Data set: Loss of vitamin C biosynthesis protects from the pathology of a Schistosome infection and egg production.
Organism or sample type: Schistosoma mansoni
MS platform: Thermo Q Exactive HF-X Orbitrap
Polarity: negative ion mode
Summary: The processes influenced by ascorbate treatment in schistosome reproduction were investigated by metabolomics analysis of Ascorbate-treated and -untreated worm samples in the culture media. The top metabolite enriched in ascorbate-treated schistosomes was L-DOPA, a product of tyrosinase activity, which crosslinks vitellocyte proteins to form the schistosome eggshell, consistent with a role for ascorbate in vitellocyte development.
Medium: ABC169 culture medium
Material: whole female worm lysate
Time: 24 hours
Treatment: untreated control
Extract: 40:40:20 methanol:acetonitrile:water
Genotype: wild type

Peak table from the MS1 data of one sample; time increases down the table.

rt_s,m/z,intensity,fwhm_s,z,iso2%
457,253.217,1.4e5,7,-,-
457,318.077,1.2e5,11,-,-
458,203.021,1.7e6,12,1,34
458,308.099,7.1e5,8,-,-
458,698.079,6.1e5,11,1,31
458,94.991,5.2e5,9,-,-
458,364.119,3.3e5,9,-,-
458,165.006,3.0e5,9,-,-
458,196.065,3.0e5,25,-,-
458,319.027,2.9e5,10,-,-
458,578.027,2.3e5,9,-,-
458,139.007,2.1e5,16,-,-
458,332.916,1.9e5,10,-,-
458,312.909,1.8e5,10,-,-
458,257.925,1.5e5,10,-,-
459,132.868,1.4e6,12,-,-
459,210.932,9.4e5,10,-,-
459,101.072,6.4e5,9,-,-
459,576.030,5.9e5,11,-,-
459,291.131,5.9e5,8,-,-
459,218.995,5.7e5,12,-,-
459,77.040,5.7e5,7,-,-
459,169.834,4.3e5,6,-,-
459,107.025,3.4e5,8,-,-
459,105.019,3.3e5,19,-,-
459,156.005,3.2e5,22,-,-
459,140.072,3.0e5,39,-,-
459,86.025,2.8e5,31,-,-
459,109.041,2.2e5,24,-,-
459,331.072,2.1e5,8,-,-
459,96.987,2.1e5,8,-,-
459,185.082,2.0e5,27,-,-
459,158.046,1.6e5,19,-,-
459,150.889,1.4e5,10,-,-
459,336.898,1.2e5,6,-,-
460,288.120,1.5e6,9,1,-
460,130.062,1.2e6,12,-,-
460,134.895,1.0e6,14,-,-
460,93.035,7.2e5,20,-,-
460,134.865,6.6e5,12,-,-
460,136.863,3.5e5,8,-,-
460,136.892,3.4e5,15,-,-
460,248.054,2.1e5,11,-,-
460,300.493,2.0e5,9,-,-
460,333.075,1.7e5,6,-,-
460,232.925,1.6e5,32,-,-
460,140.035,1.4e5,7,-,-
460,77.819,1.2e5,20,-,-
461,223.988,9.2e5,9,-,-
461,125.036,5.5e5,11,-,-
461,134.866,4.3e5,7,-,-
461,307.115,2.0e5,6,-,-
461,137.024,2.0e5,31,-,-
461,227.104,1.7e5,8,-,-
461,137.940,1.7e5,7,-,-
461,201.125,1.6e5,11,-,-
461,156.067,1.6e5,22,-,-
461,213.150,1.4e5,24,-,-
461,255.239,1.4e5,9,-,-
461,136.048,1.3e5,47,-,-
461,77.853,1.1e5,16,-,-
462,164.981,9.5e5,10,-,-
462,202.006,7.2e5,8,-,-
462,227.065,3.7e5,8,-,-
462,136.991,3.1e5,34,-,-
462,225.985,2.5e5,12,-,-
462,239.962,2.1e5,12,-,-
462,278.929,1.7e5,15,-,-
462,84.045,1.6e5,14,-,-
463,256.130,4.7e5,12,-,-
463,156.999,3.5e5,18,-,-
463,257.240,2.7e5,14,-,-
463,157.006,1.9e5,22,-,-
463,110.025,1.7e5,25,-,-
463,131.071,1.6e5,34,-,-
465,369.042,2.3e6,7,-,-
465,79.957,9.0e5,10,-,-
465,371.039,8.6e5,8,-,-
465,88.025,6.8e5,14,-,-
465,355.048,6.7e5,8,-,-
465,500.102,4.1e5,8,-,-
465,255.238,4.1e5,11,-,-
465,88.039,4.0e5,7,-,-
465,167.029,3.6e5,12,-,-
465,167.044,3.5e5,6,-,-
465,255.158,2.1e5,32,-,-
465,404.014,1.7e5,7,-,-
465,128.009,1.5e5,32,-,-
465,535.074,1.5e5,11,-,-
465,227.165,1.3e5,20,-,-
466,333.066,2.6e6,8,1,10
466,168.025,2.5e6,9,-,-
466,165.016,7.3e5,3,-,-
466,165.989,6.9e5,6,-,-
466,149.003,4.8e5,10,-,-
466,166.033,4.0e5,8,-,-
466,126.003,3.1e5,5,-,-
466,334.081,2.4e5,10,-,-
466,96.976,2.0e5,26,-,-
466,116.934,1.2e5,8,-,-
